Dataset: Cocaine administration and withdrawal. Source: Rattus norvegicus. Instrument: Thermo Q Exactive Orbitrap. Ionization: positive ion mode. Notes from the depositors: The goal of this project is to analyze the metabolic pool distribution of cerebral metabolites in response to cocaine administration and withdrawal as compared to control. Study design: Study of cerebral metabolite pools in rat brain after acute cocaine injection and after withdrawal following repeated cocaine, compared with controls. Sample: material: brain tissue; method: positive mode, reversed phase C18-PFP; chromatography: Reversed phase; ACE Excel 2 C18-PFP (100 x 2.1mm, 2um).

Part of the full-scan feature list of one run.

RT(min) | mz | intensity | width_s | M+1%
3.79 | 898.6 | 5.3e4 | 2 | 87
3.79 | 894.4 | 3.6e4 | 4 | 88
3.79 | 887.8 | 3.5e4 | 4 | -
3.80 | 606.5 | 7.2e4 | 2 | 27
3.80 | 230.1 | 6.9e4 | 4 | -
3.80 | 193.2 | 5.9e4 | 3 | -
3.80 | 871.5 | 5.8e4 | 4 | -
3.80 | 340.4 | 4.9e4 | 2 | -
3.80 | 272.1 | 4.1e4 | 4 | -
3.80 | 879.2 | 3.8e4 | 4 | -
3.80 | 889.5 | 3.4e4 | 3 | -
3.80 | 902.5 | 3.4e4 | 4 | -
3.80 | 888.4 | 3.2e4 | 6 | -
3.81 | 436.2 | 4.8e4 | 3 | -
3.81 | 896.9 | 4.7e4 | 1 | 41
3.81 | 315.1 | 4.4e4 | 5 | -
3.81 | 233.1 | 3.1e4 | 4 | -
3.82 | 228.1 | 9.2e4 | 2 | 28
3.82 | 450.3 | 5.9e4 | 2 | 21
3.82 | 211.1 | 5.4e4 | 4 | -
3.82 | 948.7 | 3.2e4 | 4 | -
3.82 | 458.9 | 9.1e4 | 2 | 36
3.82 | 875.5 | 8.7e4 | 3 | 43
3.82 | 930.3 | 6.3e4 | 2 | -
3.82 | 657.0 | 5.6e4 | 4 | -
3.82 | 351.1 | 5.4e4 | 2 | -
3.82 | 985.7 | 3.3e4 | 2 | -
3.82 | 869.5 | 3.1e4 | 2 | -
3.83 | 317.3 | 5.4e4 | 4 | -
3.83 | 316.2 | 4.1e4 | 2 | -
3.83 | 863.8 | 3.6e4 | 2 | -
3.83 | 206.1 | 1.3e5 | 2 | -
3.83 | 333.2 | 7.7e4 | 2 | -
3.83 | 952.9 | 7.3e4 | 3 | -
3.83 | 629.0 | 3.5e4 | 4 | -
3.84 | 857.6 | 1.3e5 | 2 | 50
3.84 | 714.8 | 7.0e4 | 2 | -
3.84 | 189.0 | 6.2e4 | 2 | -
3.84 | 355.2 | 3.1e4 | 4 | -
3.84 | 821.8 | 3.0e4 | 2 | 67
3.85 | 779.7 | 8.9e4 | 3 | -
3.85 | 157.2 | 3.5e4 | 4 | -
3.85 | 852.3 | 3.3e4 | 5 | -
3.85 | 807.0 | 3.2e4 | 2 | 54
3.85 | 628.3 | 7.0e4 | 4 | 36
3.85 | 482.3 | 6.2e4 | 2 | -
3.85 | 548.4 | 4.8e4 | 2 | -
3.85 | 928.0 | 4.0e4 | 3 | -
3.85 | 716.9 | 3.1e4 | 4 | -
3.86 | 352.1 | 1.5e5 | 2 | 30
3.86 | 625.0 | 1.3e5 | 2 | -
3.86 | 303.2 | 1.3e5 | 2 | 26
3.86 | 626.0 | 1.3e5 | 2 | -
3.86 | 321.0 | 1.0e5 | 2 | -
3.86 | 650.5 | 7.5e4 | 3 | -
3.86 | 472.3 | 6.4e4 | 2 | -
3.86 | 404.1 | 6.0e4 | 2 | 34
3.86 | 325.3 | 5.9e4 | 2 | 37
3.86 | 402.1 | 5.9e4 | 2 | -
3.86 | 966.0 | 5.4e4 | 3 | -
3.86 | 412.2 | 5.3e4 | 2 | -
3.86 | 391.1 | 5.3e4 | 3 | -
3.86 | 619.9 | 4.8e4 | 2 | -
3.86 | 322.0 | 4.8e4 | 3 | -
3.86 | 134.2 | 4.7e4 | 4 | -
3.86 | 634.5 | 4.3e4 | 3 | 59
3.86 | 492.0 | 4.2e4 | 3 | -
3.86 | 496.2 | 4.1e4 | 4 | -
3.86 | 403.1 | 3.4e4 | 3 | -
3.86 | 631.4 | 3.3e4 | 2 | -
3.87 | 334.2 | 1.4e5 | 2 | 30
3.87 | 324.2 | 1.2e5 | 2 | -
3.87 | 627.1 | 1.0e5 | 3 | -
3.87 | 401.1 | 6.9e4 | 3 | -
3.87 | 624.2 | 5.0e4 | 2 | -
3.87 | 799.4 | 4.3e4 | 3 | 70
3.87 | 392.1 | 4.2e4 | 2 | -
3.88 | 195.1 | 1.1e5 | 7 | -
3.88 | 725.2 | 1.1e5 | 4 | 19
3.88 | 980.9 | 5.5e4 | 5 | -
3.88 | 144.4 | 5.3e4 | 3 | -
3.88 | 410.1 | 4.6e4 | 3 | -
3.88 | 497.0 | 3.3e4 | 3 | -
3.88 | 173.1 | 1.1e5 | 5 | -
3.88 | 222.1 | 6.0e4 | 5 | -
3.88 | 850.0 | 6.0e4 | 2 | -
3.88 | 408.1 | 3.9e4 | 4 | 36
3.89 | 190.1 | 7.3e4 | 3 | -
3.89 | 221.3 | 6.4e4 | 2 | -
3.89 | 740.6 | 4.7e4 | 3 | 53
3.89 | 526.3 | 4.5e4 | 3 | 43
3.90 | 970.9 | 3.1e4 | 6 | -
3.90 | 455.4 | 3.1e4 | 7 | -
3.90 | 504.3 | 4.5e4 | 3 | -
3.91 | 502.7 | 7.0e4 | 2 | -
3.91 | 494.3 | 6.6e4 | 2 | -
3.91 | 503.6 | 4.2e4 | 2 | -
3.91 | 284.1 | 3.5e4 | 3 | -
3.92 | 95.5 | 8.5e4 | 4 | -
3.92 | 224.1 | 5.6e4 | 3 | -
3.92 | 832.6 | 5.1e4 | 2 | -
3.92 | 845.8 | 5.1e4 | 4 | -
3.92 | 274.2 | 4.8e4 | 2 | -
3.92 | 672.4 | 4.4e4 | 5 | -
3.92 | 849.1 | 3.8e4 | 4 | -
3.92 | 847.2 | 3.4e4 | 6 | -
3.92 | 147.1 | 9.6e4 | 7 | -
3.92 | 968.6 | 4.1e4 | 3 | 86
3.92 | 330.0 | 3.5e4 | 6 | -
3.93 | 976.3 | 1.5e5 | 3 | 48
3.93 | 294.2 | 1.0e5 | 2 | 31
3.93 | 293.1 | 9.9e4 | 2 | -
3.93 | 159.2 | 7.6e4 | 3 | -
3.93 | 967.1 | 6.3e4 | 3 | 80
3.93 | 164.2 | 5.8e4 | 22 | -
3.93 | 795.7 | 4.9e4 | 3 | -
3.93 | 982.8 | 4.6e4 | 4 | -
3.93 | 839.8 | 4.4e4 | 3 | -
3.93 | 964.7 | 4.4e4 | 4 | -
3.93 | 191.2 | 3.8e4 | 7 | -
3.93 | 865.6 | 3.6e4 | 4 | -
3.93 | 749.9 | 3.4e4 | 3 | -
3.93 | 838.2 | 3.4e4 | 4 | -
3.93 | 276.1 | 3.3e4 | 3 | -
3.93 | 927.1 | 3.3e4 | 7 | 71
3.93 | 876.3 | 3.1e4 | 4 | 86
3.93 | 988.6 | 3.1e4 | 5 | -
3.94 | 964.0 | 1.1e5 | 3 | -
3.94 | 975.8 | 9.6e4 | 3 | 74
3.94 | 810.7 | 5.9e4 | 2 | 56
3.94 | 905.4 | 5.8e4 | 3 | -
3.94 | 895.2 | 5.7e4 | 4 | -
3.94 | 984.4 | 5.6e4 | 2 | 97
3.94 | 899.3 | 4.5e4 | 3 | -
3.94 | 997.0 | 4.1e4 | 4 | 55
3.94 | 835.3 | 3.8e4 | 3 | -
3.94 | 789.5 | 3.7e4 | 4 | 58
3.94 | 848.1 | 3.6e4 | 4 | -
3.94 | 833.1 | 3.5e4 | 4 | -
3.94 | 526.6 | 3.5e4 | 3 | -
3.94 | 154.3 | 3.5e4 | 4 | -
3.94 | 891.6 | 3.3e4 | 3 | -
3.94 | 900.0 | 3.3e4 | 4 | -
3.94 | 694.4 | 3.2e4 | 2 | -
3.94 | 837.2 | 3.1e4 | 11 | -
3.94 | 534.0 | 1.0e5 | 2 | -
3.94 | 856.0 | 5.8e4 | 3 | -
3.94 | 849.5 | 4.4e4 | 3 | -
3.94 | 317.2 | 3.7e4 | 2 | -
3.94 | 318.2 | 3.7e4 | 3 | -
3.94 | 833.6 | 3.3e4 | 4 | -
3.94 | 846.7 | 3.0e4 | 5 | -
3.95 | 146.3 | 7.4e4 | 12 | -
3.95 | 524.9 | 7.4e4 | 2 | -
3.95 | 851.5 | 4.3e4 | 3 | -
3.95 | 887.8 | 4.2e4 | 5 | -
3.95 | 694.7 | 4.1e4 | 3 | -
3.95 | 535.9 | 3.6e4 | 2 | -
3.95 | 516.3 | 3.4e4 | 3 | -
3.95 | 892.9 | 3.2e4 | 4 | -
3.96 | 203.1 | 8.0e4 | 3 | -
3.96 | 305.2 | 7.0e4 | 2 | -
3.96 | 795.1 | 4.8e4 | 2 | -
3.96 | 813.7 | 4.6e4 | 4 | 59
3.96 | 893.7 | 3.2e4 | 3 | -
3.96 | 910.8 | 3.1e4 | 5 | 73
3.97 | 836.2 | 7.5e4 | 4 | -
3.97 | 841.9 | 6.3e4 | 3 | -
3.97 | 902.3 | 5.1e4 | 3 | 71
3.97 | 901.0 | 4.8e4 | 4 | -
3.97 | 987.0 | 4.3e4 | 2 | -
3.97 | 797.5 | 4.3e4 | 3 | -
3.97 | 890.8 | 4.3e4 | 3 | -
3.97 | 843.5 | 4.0e4 | 5 | -
3.97 | 824.8 | 3.6e4 | 4 | -
3.97 | 830.3 | 3.3e4 | 5 | 61
3.97 | 483.8 | 3.3e4 | 3 | -
3.97 | 887.0 | 3.2e4 | 5 | -
3.97 | 836.5 | 5.0e4 | 5 | -
3.97 | 853.3 | 4.0e4 | 4 | 71
3.97 | 763.1 | 3.2e4 | 3 | -
3.97 | 918.2 | 3.2e4 | 3 | -
3.97 | 809.7 | 3.1e4 | 4 | -
3.98 | 797.9 | 6.3e4 | 3 | -
3.98 | 258.1 | 3.3e4 | 3 | -
3.98 | 352.3 | 3.2e4 | 2 | -
3.99 | 556.0 | 1.1e5 | 2 | -
3.99 | 548.5 | 6.0e4 | 2 | -
3.99 | 538.5 | 5.0e4 | 2 | -
3.99 | 242.0 | 4.6e4 | 3 | -
3.99 | 558.0 | 4.1e4 | 2 | -
3.99 | 547.0 | 8.8e4 | 2 | -
3.99 | 873.7 | 3.1e4 | 3 | -
4.00 | 298.2 | 5.1e4 | 3 | -
4.00 | 498.7 | 3.8e4 | 3 | -
4.00 | 299.3 | 3.2e4 | 2 | -
4.01 | 428.3 | 4.5e4 | 2 | 39
4.01 | 374.3 | 3.6e4 | 3 | -
4.01 | 773.1 | 3.0e4 | 5 | -
4.02 | 789.2 | 6.9e4 | 3 | -
